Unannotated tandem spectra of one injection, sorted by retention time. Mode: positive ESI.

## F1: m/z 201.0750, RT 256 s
201.075 100
176.968 6
165.142 16
159.968 10
156.034 6
131.972 8
116.007 8
111.117 10
96.078 9
93.070 10

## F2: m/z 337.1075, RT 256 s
337.104 100
335.166 36
333.233 18
330.392 15
329.892 19
326.904 19
298.009 17
297.895 16
284.873 17
242.915 15

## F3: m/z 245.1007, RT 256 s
245.102 100
243.083 10
242.932 14
226.981 12
201.108 3

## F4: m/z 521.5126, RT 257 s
518.994 13
507.998 38
507.498 100
498.998 29
498.494 27
451.494 18
443.749 16
433.946 14
197.083 13
183.898 11

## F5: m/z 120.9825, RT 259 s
102.970 37
102.021 10
97.009 10
84.960 100
79.018 11

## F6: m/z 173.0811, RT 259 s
173.082 100
133.988 18

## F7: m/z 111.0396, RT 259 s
106.034 46
100.991 38
96.008 58
88.024 73
87.002 100

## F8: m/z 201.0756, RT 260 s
201.074 100
197.077 7
184.938 4
183.013 7
173.134 7
129.994 7

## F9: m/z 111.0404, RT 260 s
97.032 69
96.001 48
91.028 43
88.023 100
79.017 28

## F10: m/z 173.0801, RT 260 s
173.080 100
156.977 16
150.020 20
148.053 19
133.977 3

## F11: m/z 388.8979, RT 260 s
388.893 65
370.884 100
354.864 33
352.886 41
352.858 39
328.881 45
318.852 44
316.847 35
314.864 32
300.891 41

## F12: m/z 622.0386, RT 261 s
553.798 53
534.125 60
517.317 59
467.319 73
454.731 66
430.849 100
416.321 52
389.851 85
362.789 51
311.948 55

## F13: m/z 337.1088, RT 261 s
337.106 100
335.293 10
320.976 15
319.274 10
316.944 16
311.184 12
289.092 11
260.917 11
256.265 9
151.112 13

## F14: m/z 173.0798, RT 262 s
173.079 100
167.952 25
150.015 14
144.060 22
131.930 12
130.038 22

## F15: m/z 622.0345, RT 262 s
558.021 72
504.778 74
497.811 69
480.132 77
430.341 76
414.777 85
311.945 100
268.925 76
267.944 74
189.045 76

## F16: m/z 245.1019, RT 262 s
245.099 100
239.823 28
212.934 26

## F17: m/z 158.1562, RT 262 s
158.153 100
124.338 5
90.977 17

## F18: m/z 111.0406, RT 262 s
111.039 82
99.018 42
97.027 51
96.010 55
87.007 100

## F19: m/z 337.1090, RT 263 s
337.105 100
335.287 19
335.216 21
318.897 18
310.911 20
306.014 26
279.936 21
271.993 25
225.003 7
133.098 17

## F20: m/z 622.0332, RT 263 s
622.033 100
547.943 10
540.008 14
520.360 10
508.313 9
490.216 13
286.876 11
285.969 11
265.941 10
89.063 9

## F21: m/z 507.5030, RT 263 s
507.500 100
505.335 19
498.991 23
498.493 62
462.903 16
454.939 15
426.777 15
382.280 15
316.854 19
202.120 18

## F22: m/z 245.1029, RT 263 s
185.090 86
97.969 100

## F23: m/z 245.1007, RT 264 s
245.102 100
226.997 16
214.903 18
213.086 12
212.920 9
209.959 35
178.895 22

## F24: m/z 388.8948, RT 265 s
388.893 100
370.878 57
368.876 40
352.866 54
334.848 26
332.853 25
316.854 24
315.345 31
299.913 27
254.883 41

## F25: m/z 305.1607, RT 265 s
281.893 92
280.917 55
279.882 50
263.082 58
252.914 77
245.883 100
227.034 35
209.062 47
208.955 16

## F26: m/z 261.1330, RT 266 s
261.129 100
251.110 5
245.941 2
243.042 12
239.934 11
214.918 10
207.057 9
162.990 2
149.077 7
135.124 9

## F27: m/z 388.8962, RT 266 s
388.896 100
370.895 32
370.867 24
368.885 84
356.357 17
350.876 24
314.856 20
280.929 19
259.913 21
246.901 18

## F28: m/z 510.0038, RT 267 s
508.497 17
507.997 41
507.501 100
500.019 13
498.989 12
498.494 86
484.806 12
462.014 12
375.865 15
354.081 13

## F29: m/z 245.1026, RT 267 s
245.100 100
229.128 11
221.068 17
200.828 3
173.079 11

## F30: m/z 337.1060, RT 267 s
335.150 98
331.228 84
328.055 43
310.934 56
308.909 78
298.900 12
292.904 92
263.828 96
260.920 100

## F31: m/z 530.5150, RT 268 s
528.988 29
519.537 37
519.497 37
510.818 28
508.001 41
507.507 43
498.495 100
467.796 25
456.782 34
372.822 29

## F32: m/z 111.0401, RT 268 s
100.032 66
95.866 13
92.987 57
91.029 80
89.949 17
88.023 100
82.019 26
79.018 87
78.001 63

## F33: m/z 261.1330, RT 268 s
261.132 100
239.928 17
239.044 3
235.145 6
206.913 9

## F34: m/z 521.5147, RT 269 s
509.117 29
508.002 59
507.653 48
507.500 100
499.003 31
498.595 42
498.493 35
442.473 28
395.481 44
340.903 28

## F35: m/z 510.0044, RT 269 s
507.667 28
507.500 100
498.995 41
498.480 22
453.974 30
442.516 21
311.809 21
310.852 30
238.962 24
198.973 21

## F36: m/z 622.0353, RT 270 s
622.030 100
516.827 18
507.825 15
507.787 15
478.975 16
425.906 15
391.343 20
382.371 16
370.849 15
158.089 19

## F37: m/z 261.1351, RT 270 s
261.132 100
256.928 9
253.936 8
240.908 7
231.059 5
217.982 10

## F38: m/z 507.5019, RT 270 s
507.500 100
498.501 51
451.853 21
451.494 25
436.289 21
434.946 23
357.906 25
345.822 31
330.964 23
300.293 25

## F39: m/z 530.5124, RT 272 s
510.561 46
510.000 100
507.998 48
507.500 42
499.488 53
442.158 65
405.868 44
340.895 54
253.920 43
210.090 41

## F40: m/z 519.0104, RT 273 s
511.912 14
509.485 16
508.001 28
507.497 100
498.994 17
498.497 47
495.302 19
368.874 15
248.912 17
103.075 15

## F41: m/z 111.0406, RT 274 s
100.036 51
99.013 44
97.027 31
90.070 20
88.096 22
88.023 100
87.003 66
79.019 74
74.974 17

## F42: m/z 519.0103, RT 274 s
516.525 14
507.498 100
499.314 13
498.491 44
436.833 14
404.476 14
362.938 13
339.913 16
323.863 18
150.966 12

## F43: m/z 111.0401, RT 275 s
109.540 14
108.535 43
99.530 50
99.510 21
98.509 27
97.029 25
90.526 100
88.526 16
88.023 78
81.524 18

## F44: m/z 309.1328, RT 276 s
309.133 100
307.165 10
283.895 31
276.981 10
269.920 12
262.931 20
260.970 11
260.906 24
252.944 15
236.866 18

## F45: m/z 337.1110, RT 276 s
335.256 83
335.216 100
317.895 76
308.968 71
304.921 53
281.960 71
260.919 68
258.915 71
172.860 61
169.080 61

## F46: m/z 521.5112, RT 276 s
507.500 100
507.461 32
498.496 77
490.449 41
463.850 49
417.829 39
395.484 51
362.938 33
277.868 33
248.922 51

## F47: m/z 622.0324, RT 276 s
622.032 100
584.378 10
540.012 10
524.948 11
489.308 9
485.488 11
439.491 10
268.938 9
264.967 9
134.089 9

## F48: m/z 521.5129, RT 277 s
520.008 11
511.033 16
508.502 15
507.498 100
498.490 14
451.495 11
433.489 18
412.753 11
332.879 14
269.937 11

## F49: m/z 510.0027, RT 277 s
508.500 46
508.000 57
507.497 60
498.654 43
498.498 100
480.490 28
442.486 26
375.267 23
270.915 24
232.919 22

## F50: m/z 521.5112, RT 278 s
518.995 13
507.498 100
500.401 14
498.498 69
453.035 20
451.492 15
404.489 14
380.854 15
315.857 13
232.853 13

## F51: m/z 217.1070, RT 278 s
217.106 100
199.996 7
199.904 12
197.987 12
173.020 3
157.084 8
146.073 9
143.042 5
138.959 7

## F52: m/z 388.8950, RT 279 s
388.894 36
387.228 96
370.883 100
359.247 33
354.892 29
332.862 53
306.939 34
304.863 41
269.919 31
247.869 50

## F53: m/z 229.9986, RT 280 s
223.004 56
210.928 88
138.066 100
121.036 91

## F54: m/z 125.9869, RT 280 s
117.954 100

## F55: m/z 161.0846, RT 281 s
150.079 66
143.994 100
138.991 62
125.985 88
120.978 42
119.993 68
108.958 76

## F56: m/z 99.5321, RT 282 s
97.026 100
88.023 64
79.017 89

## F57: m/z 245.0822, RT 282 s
245.078 100
224.951 2
188.024 5
124.084 6

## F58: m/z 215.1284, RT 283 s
215.128 67
208.983 67
197.986 84
155.918 100
154.051 66

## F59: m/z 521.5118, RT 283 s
519.013 44
508.516 35
508.013 56
507.502 67
498.680 31
498.490 100
488.475 30
454.363 30
395.477 31
305.838 31

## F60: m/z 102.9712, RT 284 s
102.972 25
88.023 80
84.960 100
80.017 18

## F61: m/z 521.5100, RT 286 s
510.003 14
508.815 13
508.006 19
507.498 100
498.483 14
424.482 9
395.479 10
288.935 9
250.913 10
229.959 9

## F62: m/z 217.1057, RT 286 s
217.104 100
201.108 10
198.184 10

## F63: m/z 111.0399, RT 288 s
97.031 50
87.004 100

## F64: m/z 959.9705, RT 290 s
959.967 100
957.969 6
941.487 7
926.603 8
875.288 9
836.644 9
755.079 6
745.195 8
700.210 7
684.941 5

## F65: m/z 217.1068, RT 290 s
217.105 100
197.014 15
189.075 23

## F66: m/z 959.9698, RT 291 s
959.964 100
957.310 12
868.113 9
777.334 15
679.703 14
672.675 13
498.289 11
497.938 11
476.784 10
128.081 12

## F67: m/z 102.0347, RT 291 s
99.531 97
97.028 80
90.528 22
88.022 100
81.520 23
79.018 19

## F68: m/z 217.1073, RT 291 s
194.977 31
118.999 100

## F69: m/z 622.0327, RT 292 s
622.028 100
602.250 11
521.901 10
480.306 11
429.861 9
393.963 14
381.114 17
367.160 10
291.937 13
263.921 9

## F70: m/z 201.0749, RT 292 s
201.076 100
194.992 4
183.168 6
182.983 7
156.936 5

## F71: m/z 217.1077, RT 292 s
217.109 100
212.026 15
174.971 11

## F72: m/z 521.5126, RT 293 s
519.039 21
508.499 20
507.490 100
498.997 18
498.496 80
384.811 20
321.923 21
303.972 22
267.950 20
150.969 19

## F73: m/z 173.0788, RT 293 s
173.080 100
156.960 12
149.936 2
134.983 11

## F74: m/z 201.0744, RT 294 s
201.073 100
183.131 4
160.965 15
141.051 15

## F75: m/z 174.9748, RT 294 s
169.947 41
156.961 85
138.959 100

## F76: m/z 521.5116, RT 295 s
508.000 28
507.498 100
503.112 30
498.494 38
480.993 33
480.488 30
449.073 28
412.743 26
271.926 27
167.931 29

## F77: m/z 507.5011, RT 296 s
507.501 100
505.339 23
498.991 26
486.865 21
480.476 20
377.062 19
340.388 21
324.837 20
321.865 29
288.862 27

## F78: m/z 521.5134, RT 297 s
516.495 26
509.997 26
508.028 31
507.496 100
498.483 49
484.829 31
480.988 34
451.466 28
404.834 27
339.974 26

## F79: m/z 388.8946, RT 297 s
388.894 66
377.974 64
370.882 74
368.880 100
364.207 69
352.866 76
334.857 49
314.855 52
310.914 59
243.907 43

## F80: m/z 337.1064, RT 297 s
337.104 100
335.218 6
299.898 7
294.921 9
290.976 10
290.900 16
263.976 7
262.894 15
255.858 12
254.875 5

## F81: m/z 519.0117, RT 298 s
519.015 21
516.509 24
511.151 20
508.004 18
507.655 18
507.497 68
498.492 100
351.314 17
321.930 17
273.858 25

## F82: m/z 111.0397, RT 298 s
97.026 100
96.009 94
88.022 68
79.014 89

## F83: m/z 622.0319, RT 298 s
622.029 100
619.382 10
602.354 11
584.235 11
438.829 10
436.347 17
390.363 11
350.867 11
327.312 11
246.919 10

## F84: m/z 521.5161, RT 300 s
508.005 32
507.495 100
501.985 13
498.999 19
493.576 14
451.491 33
407.872 13
250.928 17
209.952 16
89.020 18

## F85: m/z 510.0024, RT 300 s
508.000 100
507.502 63
505.200 20
498.493 30
449.076 19
424.831 17
411.837 18
360.360 18
352.842 18
247.935 27

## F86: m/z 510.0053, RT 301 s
508.006 86
507.491 100
505.952 50
498.488 82
490.278 41
454.931 59
442.490 49
342.926 62
307.982 41
229.917 41

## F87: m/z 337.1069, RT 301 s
337.103 100
335.166 28
318.903 26
314.376 21
308.905 26
306.908 24
290.894 23
284.847 17
277.173 25
224.897 28

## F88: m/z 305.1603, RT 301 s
305.156 100
303.174 14
303.109 5
295.067 5
285.280 8
285.227 11
252.082 7
245.083 7
205.811 3
192.998 7

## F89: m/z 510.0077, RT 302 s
507.992 16
507.496 100
500.502 13
498.485 39
433.928 17
414.901 10
404.836 11
404.484 11
314.840 14
256.964 13

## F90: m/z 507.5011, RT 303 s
507.504 100
498.499 52
452.784 27
451.997 24
442.479 33
435.817 27
410.363 25
398.849 26
321.856 27
89.059 24

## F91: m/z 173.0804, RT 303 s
173.080 100
154.971 18
153.955 22
149.934 17
148.046 25
98.093 5

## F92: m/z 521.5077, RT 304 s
507.994 100
507.491 58
479.830 52
460.198 38
454.946 64
442.989 40
347.135 46
301.311 40
293.901 51
190.049 50

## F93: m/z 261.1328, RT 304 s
261.130 100
243.012 4
240.935 8
239.945 8
220.902 7
205.887 4
203.916 5

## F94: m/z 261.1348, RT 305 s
261.134 100
231.934 9
217.035 6
200.948 13
188.914 13
183.232 2
180.912 12
160.089 10
99.989 8

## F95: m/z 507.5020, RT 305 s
507.498 100
498.993 27
498.494 81
471.475 22
459.992 16
412.806 16
406.953 16
390.847 16
382.806 19
313.027 20

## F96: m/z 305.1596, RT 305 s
305.158 100
289.911 16
239.919 13
227.880 17

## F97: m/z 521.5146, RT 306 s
507.503 76
499.421 36
498.570 41
498.497 100
474.811 35
467.347 42
453.955 34
359.861 40
352.828 33
240.896 38

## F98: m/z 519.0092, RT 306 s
519.008 61
516.502 46
508.504 17
507.996 33
507.656 25
507.496 100
499.000 18
498.493 97
404.493 17
339.983 20

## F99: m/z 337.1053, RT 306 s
337.108 100
328.914 24
319.892 31
315.906 18
294.859 20
291.978 20
290.895 19
260.917 21
195.097 18
144.930 21

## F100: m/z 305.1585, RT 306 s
305.156 100
303.186 8
303.165 6
269.930 15
261.065 11
213.893 10
204.877 11
115.065 11

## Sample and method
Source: Homo sapiens
MS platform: maXis
Sample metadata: clinical group: healthy; extract: ethanol-water 1:1; material: facial skin swab; method: C18 reverse phase, ESI positive, maXis
Dataset: Shiseido skin samples
Accession: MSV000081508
